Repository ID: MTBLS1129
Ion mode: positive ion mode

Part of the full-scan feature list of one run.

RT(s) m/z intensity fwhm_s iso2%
60 516.189 6.5e3 3 -
60 301.646 5.9e3 4 -
60 568.153 5.8e3 4 -
60 403.104 5.5e3 4 -
60 286.030 5.4e3 3 -
60 329.123 4.9e3 2 -
60 320.117 4.8e3 3 -
60 341.134 4.6e3 3 -
60 342.168 4.5e3 4 -
60 383.135 4.4e3 3 -
60 590.129 4.4e3 4 -
60 318.015 4.3e3 6 -
60 331.173 9.1e3 2 19
60 385.666 6.6e3 3 -
60 421.093 6.2e3 4 -
60 302.152 6.0e3 4 -
60 286.026 5.6e3 5 -
60 451.209 4.4e3 3 -
60 233.043 1.1e4 4 -
60 275.090 7.1e3 4 -
61 316.055 3.8e4 2 -
61 88.952 2.6e4 1 -
61 77.038 2.2e4 2 -
61 198.940 1.6e4 1 -
61 91.054 1.2e4 1 -
61 231.908 1.0e4 3 -
61 280.096 7.7e3 2 -
65 134.119 4.4e3 3 -
65 127.050 1.8e4 3 -
65 211.002 6.2e3 3 -
65 397.206 4.3e3 4 -
66 189.008 5.0e3 4 -
68 241.153 4.3e3 3 -
68 232.927 5.2e3 8 -
69 311.123 4.4e3 5 -
69 251.065 4.9e3 3 -
70 141.959 2.9e4 76 -
70 255.942 7.3e3 4 -
70 231.907 5.1e3 4 -
70 218.977 4.5e3 7 -
70 276.143 9.6e3 5 -
70 220.023 5.1e3 6 -
71 257.979 5.5e3 4 -
71 280.092 2.4e4 6 -
71 154.990 6.3e3 52 -
71 296.064 5.5e3 6 -
72 220.026 4.9e3 4 -
74 255.945 7.7e3 10 -
74 218.151 9.5e3 12 -
74 158.961 7.3e3 16 -
74 184.002 5.1e3 41 -
74 257.975 6.0e3 12 -
75 268.103 2.5e4 4 -
75 136.062 1.3e4 5 -
75 220.023 5.4e3 5 -
75 290.087 6.9e3 3 -
76 236.999 4.5e3 6 -
76 348.069 1.2e4 5 -
77 218.977 4.7e3 4 -
78 232.927 5.7e3 10 -
79 231.910 5.4e3 2 -
79 257.979 6.1e3 6 -
80 236.995 4.7e3 9 -
80 218.151 1.1e4 34 -
80 126.991 4.4e3 35 -
81 185.115 5.5e3 9 -
82 236.070 2.7e4 29 -
82 232.930 5.5e3 2 -
83 220.026 5.4e3 2 -
84 273.955 1.2e4 26 -
84 236.999 4.5e3 3 -
84 111.010 4.8e3 53 -
85 279.096 5.7e3 3 -
85 255.942 8.0e3 4 -
86 257.975 6.5e3 9 -
86 269.086 4.5e3 2 -
87 229.155 7.3e3 2 -
87 322.055 1.2e4 7 -
88 306.081 3.5e4 6 -
88 284.099 2.1e4 6 -
88 135.029 7.0e3 5 -
88 119.035 6.7e3 6 -
88 231.907 5.4e3 4 -
88 368.050 4.7e3 6 -
88 220.999 1.6e4 6 -
88 574.160 1.1e4 4 -
88 273.951 1.0e4 2 -
88 308.047 9.5e3 8 -
88 309.043 6.7e3 8 -
88 218.974 4.5e3 5 -
88 353.041 2.2e4 6 7
88 159.027 1.4e4 8 -
88 229.152 8.7e3 3 -
89 371.049 7.1e3 6 -
89 193.003 4.9e3 6 -
91 88.953 2.9e4 1 -
91 141.000 2.5e4 1 -
91 77.038 1.9e4 2 -
91 198.940 1.7e4 2 -
91 299.048 1.5e4 2 -
